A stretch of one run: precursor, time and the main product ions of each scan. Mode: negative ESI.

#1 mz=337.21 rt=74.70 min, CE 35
# major (above 30% of base peak)
96.87 / 293.18 / 318.69 / 319.38
# moderate (10-30%)
320.22 / 337.36
# minor (below 10%)
98.03 / 115.12 / 171.31 / 182.67 / 190.02 / 205.25 / 212.79 / 234.93 / 237.34 / 249.32 / 251.08 / 261.56 / 265.36 / 269.17 / 274.95 / 277.18 / 279.06 / 291.24 / 294.05 / 302.93 / 317.40 / 321.20

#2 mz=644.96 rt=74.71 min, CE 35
# major (above 30% of base peak)
581.07
# minor (below 10%)
401.80 / 469.32 / 598.89 / 608.37 / 609.31 / 624.91 / 627.07

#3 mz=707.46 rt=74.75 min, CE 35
# major (above 30% of base peak)
277.33 / 279.26
# moderate (10-30%)
689.09
# minor (below 10%)
261.14 / 411.22 / 427.26 / 429.08 / 445.26 / 447.36 / 455.26 / 456.22 / 456.93 / 560.84 / 627.15 / 649.06 / 655.09 / 662.49 / 664.01 / 671.31 / 681.87 / 686.98 / 690.28

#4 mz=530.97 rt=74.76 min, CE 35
# major (above 30% of base peak)
269.05 / 281.04 / 331.06 / 381.13 / 483.39 / 485.29 / 487.36 / 494.09 / 512.26 / 513.47
# moderate (10-30%)
168.88 / 231.10 / 247.58 / 317.60 / 366.14 / 426.90 / 434.14 / 469.64 / 471.66 / 484.30 / 496.31 / 503.52 / 510.92 / 515.36
# minor (below 10%)
253.87 / 412.61 / 436.35 / 490.97

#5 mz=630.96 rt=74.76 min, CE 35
# major (above 30% of base peak)
369.18 / 431.04 / 490.22 / 584.82 / 611.32 / 612.47
# moderate (10-30%)
212.18 / 218.91 / 225.04 / 231.09 / 255.51 / 269.08 / 279.22 / 281.02 / 311.18 / 318.98 / 328.80 / 379.87 / 382.37 / 452.42 / 478.09 / 540.49 / 571.24 / 573.44 / 587.97 / 591.52 / 593.96
# minor (below 10%)
547.30

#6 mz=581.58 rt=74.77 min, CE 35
# major (above 30% of base peak)
281.06 / 319.05 / 331.14 / 381.08 / 513.01 / 561.03 / 563.55 / 572.94
# moderate (10-30%)
212.88 / 219.03 / 221.73 / 254.16 / 269.04 / 347.28 / 358.88 / 432.33 / 441.24 / 465.62 / 479.51 / 485.14 / 513.69 / 517.50 / 535.18 / 536.16 / 537.23 / 546.06 / 551.17 / 564.32

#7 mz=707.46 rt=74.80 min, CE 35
# major (above 30% of base peak)
277.36 / 279.36
# minor (below 10%)
424.90 / 431.33 / 445.23 / 447.33 / 455.07 / 456.40 / 461.80 / 663.12 / 672.33 / 687.22 / 690.08

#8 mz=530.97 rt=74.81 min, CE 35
# major (above 30% of base peak)
281.07 / 331.08 / 380.97 / 434.11 / 473.71 / 494.31 / 513.26
# moderate (10-30%)
218.99 / 230.78 / 244.16 / 255.61 / 259.26 / 269.00 / 343.18 / 401.39 / 435.16 / 457.32 / 462.64 / 468.05 / 470.51 / 479.14 / 485.28 / 487.36 / 492.68 / 496.22 / 510.96 / 514.02 / 515.23

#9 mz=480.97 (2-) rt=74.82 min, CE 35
# major (above 30% of base peak)
245.06 / 281.00 / 331.02 / 437.03 / 461.08 / 462.30 / 463.30
# moderate (10-30%)
169.01 / 203.86 / 219.09 / 259.15 / 283.27 / 307.17 / 418.24 / 419.19 / 422.94 / 423.72 / 427.19 / 435.20 / 444.59
# minor (below 10%)
159.04 / 269.14 / 300.41 / 383.48 / 392.23 / 445.21 / 454.50 / 464.37

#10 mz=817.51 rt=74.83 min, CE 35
# major (above 30% of base peak)
537.32 / 561.30
# moderate (10-30%)
562.41
# minor (below 10%)
256.19 / 396.12 / 476.97 / 538.36 / 573.01 / 593.85 / 629.00 / 710.93 / 713.16 / 717.08 / 721.94 / 734.19 / 745.18 / 757.28 / 761.02 / 765.91 / 798.45 / 817.25

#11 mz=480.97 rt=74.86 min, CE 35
# major (above 30% of base peak)
169.03 / 245.19 / 281.04 / 330.99 / 421.17 / 462.73 / 463.49
# moderate (10-30%)
231.10 / 254.17 / 289.27 / 377.07 / 381.25 / 405.58 / 436.31 / 437.23 / 444.92
# minor (below 10%)
219.02 / 255.29 / 318.32 / 363.65 / 397.73 / 414.59 / 422.26 / 433.27 / 434.56 / 453.27 / 470.20 / 481.27

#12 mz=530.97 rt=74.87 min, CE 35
# major (above 30% of base peak)
281.06 / 331.16 / 434.34 / 443.20 / 487.31 / 513.12 / 514.90
# moderate (10-30%)
169.05 / 218.99 / 231.07 / 269.03 / 283.36 / 295.19 / 313.47 / 323.04 / 357.38 / 381.05 / 435.18 / 440.29 / 442.33 / 444.03 / 471.12 / 472.22 / 485.03 / 486.28 / 494.52 / 495.41 / 521.24

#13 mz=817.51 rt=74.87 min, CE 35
# major (above 30% of base peak)
537.26 / 561.31
# minor (below 10%)
255.61 / 423.41 / 441.21 / 538.37 / 562.32 / 579.31 / 687.43 / 698.74 / 737.43 / 743.66 / 752.71 / 759.16 / 762.03 / 771.23 / 779.40 / 785.39 / 789.22 / 796.41 / 797.02 / 799.07

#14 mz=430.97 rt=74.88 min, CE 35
# major (above 30% of base peak)
169.03 / 281.11 / 384.36 / 387.10 / 395.29 / 412.26 / 413.34
# moderate (10-30%)
157.15 / 181.31 / 231.07 / 254.30 / 273.39 / 315.18 / 340.24 / 342.55 / 343.34 / 369.95 / 370.93 / 371.92 / 386.25 / 387.96 / 394.33 / 403.33 / 410.46 / 411.45 / 416.26
# minor (below 10%)
134.95 / 241.11

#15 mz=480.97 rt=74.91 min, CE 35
# major (above 30% of base peak)
168.90 / 244.99 / 281.10 / 331.07 / 418.85 / 463.25
# moderate (10-30%)
218.95 / 253.15 / 267.25 / 291.37 / 309.16 / 334.03 / 391.42 / 396.25 / 406.07 / 415.33 / 419.53 / 434.37 / 435.25 / 436.30 / 437.34 / 438.28 / 445.44 / 452.40 / 453.40 / 462.39 / 464.23 / 478.16

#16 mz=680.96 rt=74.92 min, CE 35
# major (above 30% of base peak)
219.14 / 269.26 / 339.05 / 380.89 / 481.03 / 530.77 / 575.17 / 601.43 / 604.36 / 635.16 / 637.47 / 641.03 / 663.68
# moderate (10-30%)
249.47 / 279.25 / 403.90 / 405.22 / 411.58 / 431.14 / 483.34 / 484.04 / 493.81 / 535.39 / 599.60 / 612.51 / 621.73 / 636.30 / 673.22

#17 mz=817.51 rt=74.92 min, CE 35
# major (above 30% of base peak)
537.35 / 561.37
# moderate (10-30%)
538.72
# minor (below 10%)
325.62 / 342.19 / 562.65 / 579.45 / 599.28 / 608.99 / 650.12 / 671.27 / 697.16 / 713.24 / 718.81 / 771.48 / 781.45 / 797.95 / 799.22 / 802.00

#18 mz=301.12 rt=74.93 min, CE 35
# major (above 30% of base peak)
283.34
# moderate (10-30%)
227.04 / 241.08 / 243.32 / 255.33 / 257.11 / 282.51 / 285.03
# minor (below 10%)
98.94 / 145.16 / 169.20 / 171.14 / 201.26 / 203.28 / 207.17 / 212.54 / 221.18 / 229.30 / 230.10 / 239.32 / 254.34 / 256.36 / 258.88 / 263.92 / 271.19 / 272.73 / 273.36

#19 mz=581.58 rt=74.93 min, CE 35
# major (above 30% of base peak)
281.02 / 331.11 / 381.00 / 523.21
# moderate (10-30%)
168.97 / 319.19 / 435.55 / 501.38 / 518.31 / 535.03 / 537.19 / 538.29 / 539.40 / 545.20 / 553.96 / 557.98 / 563.60
# minor (below 10%)
199.16 / 268.88 / 299.04 / 310.76 / 383.57 / 430.96 / 431.96 / 497.12 / 508.37 / 554.60 / 562.82

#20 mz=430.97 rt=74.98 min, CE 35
# major (above 30% of base peak)
169.05 / 281.12 / 384.30 / 385.12 / 387.25 / 402.14 / 412.40 / 413.39 / 414.46 / 431.24
# moderate (10-30%)
170.91 / 172.97 / 183.23 / 229.22 / 242.81 / 251.15 / 323.51 / 341.54 / 343.39 / 357.36 / 371.33 / 386.30 / 389.08 / 392.52 / 394.24 / 396.27 / 411.41 / 415.39

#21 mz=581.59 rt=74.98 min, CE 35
# major (above 30% of base peak)
281.15 / 319.07 / 331.01 / 381.03 / 535.08 / 537.14 / 538.12 / 563.57
# moderate (10-30%)
169.11 / 269.13 / 281.97 / 357.90 / 382.09 / 475.63 / 478.30 / 488.30 / 501.70 / 513.15 / 518.65 / 519.43 / 545.33 / 547.47
# minor (below 10%)
235.88 / 285.09 / 324.90 / 368.87 / 422.12 / 439.21

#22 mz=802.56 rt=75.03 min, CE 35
# major (above 30% of base peak)
742.54
# moderate (10-30%)
472.18
# minor (below 10%)
429.68 / 457.45 / 465.14 / 480.58 / 529.52 / 660.07 / 677.99 / 679.41 / 721.83 / 734.11 / 737.07 / 751.55 / 756.64 / 766.92 / 782.08 / 784.33 / 792.91 / 802.48

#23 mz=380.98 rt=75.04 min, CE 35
# major (above 30% of base peak)
293.27 / 313.33 / 319.43 / 336.73 / 337.39 / 361.20 / 362.37 / 363.32
# moderate (10-30%)
118.91 / 151.09 / 177.02 / 225.15 / 231.00 / 277.57 / 317.41 / 318.36 / 323.09 / 333.26 / 335.00 / 339.41 / 346.64 / 347.34 / 351.29 / 381.13
# minor (below 10%)
190.78 / 221.23 / 309.08 / 334.30

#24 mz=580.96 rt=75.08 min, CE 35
# major (above 30% of base peak)
281.03 / 331.04 / 381.11 / 537.26 / 562.23 / 563.47
# moderate (10-30%)
259.16 / 268.93 / 282.16 / 319.15 / 476.32 / 484.49 / 485.31 / 494.37 / 516.55 / 520.88 / 521.53 / 523.25 / 534.19 / 536.36 / 544.63
# minor (below 10%)
379.16 / 501.32 / 509.52 / 512.15 / 528.61 / 535.08 / 558.62

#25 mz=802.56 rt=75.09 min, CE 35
# major (above 30% of base peak)
742.42
# moderate (10-30%)
756.06
# minor (below 10%)
457.01 / 555.06 / 611.87 / 648.48 / 653.70 / 713.47 / 722.43 / 739.45 / 743.29 / 756.70 / 758.35 / 766.43

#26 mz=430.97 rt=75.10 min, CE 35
# major (above 30% of base peak)
169.03 / 281.06 / 385.23 / 386.95 / 412.24 / 413.30 / 414.74
# moderate (10-30%)
226.99 / 230.86 / 283.16 / 315.39 / 316.29 / 328.30 / 343.31 / 356.76 / 357.76 / 368.25 / 370.43 / 373.33 / 391.35 / 393.79 / 403.49
# minor (below 10%)
300.97 / 330.48 / 335.28 / 341.15 / 387.64 / 415.59

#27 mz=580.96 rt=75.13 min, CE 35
# major (above 30% of base peak)
281.04 / 331.10 / 381.08 / 563.04
# moderate (10-30%)
282.06 / 318.85 / 373.50 / 431.01 / 485.13 / 527.39 / 534.22 / 537.03 / 545.31 / 547.38 / 560.54 / 563.76
# minor (below 10%)
168.84 / 220.18 / 331.95 / 383.39 / 449.83 / 476.62 / 504.34 / 508.46 / 513.69 / 533.12 / 543.03 / 553.56

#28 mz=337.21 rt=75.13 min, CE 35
# major (above 30% of base peak)
96.96 / 293.16 / 319.27
# moderate (10-30%)
275.22 / 291.51 / 337.50
# minor (below 10%)
167.08 / 198.29 / 225.34 / 248.41 / 252.11 / 254.54 / 262.28 / 269.09 / 277.21 / 293.92 / 297.97 / 305.46 / 312.20 / 316.96 / 320.26 / 321.45

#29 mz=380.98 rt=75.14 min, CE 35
# major (above 30% of base peak)
169.05 / 251.37 / 297.06 / 313.19 / 319.31 / 323.90 / 334.65 / 336.72 / 337.44 / 341.04 / 362.28 / 363.11
# moderate (10-30%)
118.95 / 179.30 / 219.33 / 238.15 / 245.18 / 265.41 / 279.40 / 293.15 / 307.45 / 311.30 / 321.66 / 335.53 / 345.28 / 346.22 / 353.29 / 361.28

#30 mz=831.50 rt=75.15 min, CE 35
# major (above 30% of base peak)
493.57 / 553.32 / 729.65 / 787.30 / 809.72 / 812.72
# moderate (10-30%)
248.94 / 255.11 / 279.12 / 297.20 / 388.77 / 391.37 / 392.56 / 401.93 / 415.50 / 571.58 / 577.22 / 767.25 / 771.14 / 814.39 / 816.14
# minor (below 10%)
259.06 / 431.54 / 460.51 / 478.12 / 530.58 / 769.88 / 799.56

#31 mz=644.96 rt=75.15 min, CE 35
# major (above 30% of base peak)
581.03
# minor (below 10%)
343.46 / 357.25 / 590.07 / 598.30 / 599.26 / 601.09 / 622.30 / 625.30 / 626.28

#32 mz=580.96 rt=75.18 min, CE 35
# major (above 30% of base peak)
281.05 / 331.09 / 381.21 / 512.29 / 534.47 / 535.11 / 537.56 / 562.68
# moderate (10-30%)
221.70 / 268.93 / 351.28 / 379.17 / 383.09 / 418.97 / 469.29 / 484.02 / 520.06 / 527.34 / 543.24 / 544.15 / 563.63
# minor (below 10%)
223.30 / 253.08 / 326.77 / 439.37 / 491.47 / 492.91 / 536.29

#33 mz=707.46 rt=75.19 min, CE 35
# major (above 30% of base peak)
277.33 / 279.26
# moderate (10-30%)
447.35
# minor (below 10%)
326.22 / 445.26 / 446.03 / 454.22 / 557.40 / 588.20 / 593.51 / 627.63 / 639.32 / 640.14 / 661.22 / 671.49 / 689.49 / 696.80

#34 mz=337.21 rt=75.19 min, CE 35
# major (above 30% of base peak)
96.92 / 293.16 / 319.20
# moderate (10-30%)
291.15 / 317.14 / 320.18 / 337.24
# minor (below 10%)
95.32 / 122.89 / 153.18 / 217.26 / 239.11 / 249.68 / 269.26 / 277.33 / 294.49 / 309.24 / 312.01 / 314.95 / 318.24 / 321.65 / 323.04

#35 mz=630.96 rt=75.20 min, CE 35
# major (above 30% of base peak)
281.01 / 331.06 / 586.26 / 587.44 / 594.93 / 610.95 / 612.44
# moderate (10-30%)
216.90 / 311.29 / 318.68 / 369.25 / 372.31 / 379.20 / 381.00 / 390.93 / 403.01 / 426.61 / 456.26 / 523.74 / 526.48 / 546.81 / 551.22 / 562.82 / 572.26 / 573.87 / 585.13 / 600.07 / 613.42

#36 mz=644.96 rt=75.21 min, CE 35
# major (above 30% of base peak)
581.06
# moderate (10-30%)
626.80
# minor (below 10%)
542.13 / 583.37 / 599.24 / 609.31 / 622.31

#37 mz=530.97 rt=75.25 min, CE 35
# major (above 30% of base peak)
281.15 / 285.91 / 301.30 / 331.09 / 381.01 / 471.53 / 473.30
# moderate (10-30%)
180.99 / 218.88 / 269.15 / 272.45 / 315.15 / 415.33 / 422.41 / 434.03 / 443.22 / 445.89 / 449.55 / 455.08 / 463.73 / 485.38 / 486.57 / 494.33 / 496.26 / 502.33 / 504.63 / 512.53 / 513.19

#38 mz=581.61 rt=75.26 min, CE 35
# major (above 30% of base peak)
269.09 / 281.05 / 331.08 / 381.03 / 413.24 / 534.82 / 537.40 / 547.14 / 562.98 / 563.65
# moderate (10-30%)
220.17 / 285.15 / 313.14 / 319.22 / 332.32 / 414.89 / 418.32 / 430.96 / 486.23 / 513.35 / 520.98 / 522.39 / 523.53 / 538.34 / 541.37 / 546.21 / 562.13 / 564.42

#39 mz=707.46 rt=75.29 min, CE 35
# major (above 30% of base peak)
277.28 / 279.29
# moderate (10-30%)
445.34 / 447.09 / 455.07
# minor (below 10%)
301.25 / 338.94 / 413.34 / 433.56 / 456.51 / 469.39 / 565.40 / 581.66 / 643.11 / 647.32 / 661.59 / 662.84 / 663.55 / 670.16 / 686.81 / 689.26 / 689.92 / 690.90 / 692.80

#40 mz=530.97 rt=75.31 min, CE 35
# major (above 30% of base peak)
331.13 / 380.99 / 435.33 / 471.33 / 485.07 / 487.36 / 512.64
# moderate (10-30%)
231.30 / 256.43 / 280.94 / 310.89 / 337.32 / 391.67 / 428.19 / 434.21 / 442.82 / 443.55 / 445.07 / 446.85 / 459.50 / 463.46 / 472.23 / 479.37 / 488.34 / 493.48 / 495.22 / 501.32 / 513.39

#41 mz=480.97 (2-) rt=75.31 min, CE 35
# major (above 30% of base peak)
169.06 / 218.99 / 245.16 / 281.06 / 437.57 / 461.00 / 462.45 / 463.37
# moderate (10-30%)
153.01 / 212.97 / 330.99 / 339.02 / 351.27 / 364.33 / 394.10 / 401.34 / 411.93 / 417.20 / 419.43 / 435.46 / 436.94 / 441.12 / 443.27 / 445.08 / 457.04 / 471.28
# minor (below 10%)
210.97 / 305.26

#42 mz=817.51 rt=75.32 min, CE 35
# major (above 30% of base peak)
537.35 / 561.35
# moderate (10-30%)
538.52 / 780.66
# minor (below 10%)
241.14 / 255.35 / 468.06 / 489.40 / 555.58 / 562.47 / 652.85 / 686.08 / 771.03 / 771.67 / 773.21 / 779.17 / 796.66 / 798.94 / 799.61

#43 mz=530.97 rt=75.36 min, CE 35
# major (above 30% of base peak)
280.98 / 331.15 / 381.12 / 494.27 / 512.49 / 513.24
# moderate (10-30%)
218.94 / 277.03 / 399.45 / 433.52 / 434.23 / 435.37 / 458.28 / 468.57 / 477.19 / 484.76 / 485.47 / 486.96 / 490.89 / 500.96 / 504.55 / 511.15
# minor (below 10%)
168.89 / 241.08 / 397.38 / 472.37 / 479.24 / 495.15

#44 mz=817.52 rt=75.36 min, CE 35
# major (above 30% of base peak)
537.31 / 561.43
# moderate (10-30%)
538.37
# minor (below 10%)
279.24 / 555.51 / 562.60 / 574.96 / 579.23 / 583.24 / 644.90 / 711.11 / 725.62 / 756.05 / 757.22 / 757.85 / 771.62 / 777.28 / 800.49 / 817.55

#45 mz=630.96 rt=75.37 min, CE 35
# major (above 30% of base peak)
281.08 / 380.95 / 431.22 / 561.17 / 564.87 / 594.37 / 612.34 / 613.20
# moderate (10-30%)
331.06 / 367.41 / 369.35 / 464.02 / 485.33 / 492.39 / 497.62 / 556.44 / 561.89 / 567.47 / 568.31 / 571.34 / 584.16 / 584.94 / 595.00 / 602.16 / 603.15 / 630.66
# minor (below 10%)
218.91 / 590.86

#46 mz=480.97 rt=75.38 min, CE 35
# major (above 30% of base peak)
168.95 / 245.18 / 281.02 / 331.04 / 338.89 / 419.35 / 434.94 / 437.42 / 462.14 / 463.25 / 464.42
# moderate (10-30%)
218.89 / 227.01 / 253.39 / 284.18 / 332.23 / 353.54 / 366.42 / 383.32 / 395.34 / 397.18 / 406.29 / 413.13 / 421.32 / 442.29 / 447.10 / 461.22 / 480.98

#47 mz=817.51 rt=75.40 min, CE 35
# major (above 30% of base peak)
537.29
# moderate (10-30%)
538.45 / 561.39 / 771.06
# minor (below 10%)
385.23 / 458.46 / 471.52 / 539.24 / 555.21 / 562.09 / 572.96 / 579.25 / 607.76 / 669.60 / 673.37 / 693.28 / 708.77 / 713.19 / 743.46 / 754.84 / 766.81 / 773.35 / 774.13 / 794.32 / 798.40 / 799.32 / 800.29 / 803.31

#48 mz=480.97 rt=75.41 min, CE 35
# major (above 30% of base peak)
169.03 / 218.84 / 280.99 / 331.01 / 435.45 / 463.60
# moderate (10-30%)
245.00 / 255.37 / 299.08 / 365.08 / 396.99 / 407.18 / 413.11 / 417.75 / 434.26 / 436.65 / 437.68 / 444.06 / 449.20 / 453.41 / 461.12 / 462.16 / 462.91
# minor (below 10%)
250.75 / 325.79 / 333.26 / 452.26 / 454.06

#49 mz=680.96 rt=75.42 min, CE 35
# major (above 30% of base peak)
251.23 / 256.94 / 269.13 / 280.99 / 381.13 / 419.22 / 481.27 / 499.19 / 612.90 / 633.89 / 634.56 / 636.86 / 641.12 / 643.63 / 663.31
# moderate (10-30%)
218.89 / 322.10 / 331.17 / 332.16 / 430.74 / 569.87 / 588.27 / 590.23 / 602.81 / 606.65 / 635.74 / 638.31 / 648.28

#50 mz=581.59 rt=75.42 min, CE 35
# major (above 30% of base peak)
281.00 / 331.07 / 381.08 / 513.47 / 545.71 / 553.14 / 563.33 / 564.03
# moderate (10-30%)
281.89 / 319.19 / 351.98 / 428.68 / 451.13 / 465.08 / 475.84 / 485.22 / 497.90 / 501.54 / 508.31 / 509.38 / 535.20 / 536.10 / 538.21 / 543.24 / 544.88 / 560.92 / 562.03 / 564.69

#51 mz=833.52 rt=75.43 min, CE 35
# major (above 30% of base peak)
255.33 / 391.16 / 553.44 / 665.76 / 769.38 / 786.87 / 787.51 / 792.75
# moderate (10-30%)
279.36 / 297.05 / 298.90 / 418.09 / 443.06 / 443.90 / 521.36 / 555.24 / 571.73 / 649.90 / 669.31 / 741.28 / 789.64 / 790.36
# minor (below 10%)
240.88 / 315.13 / 392.39 / 572.53 / 768.75 / 813.25

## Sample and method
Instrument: LTQ-FT (Thermo Fisher Scientific)
Run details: blank injection
Data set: LC-MS analysis of parsley
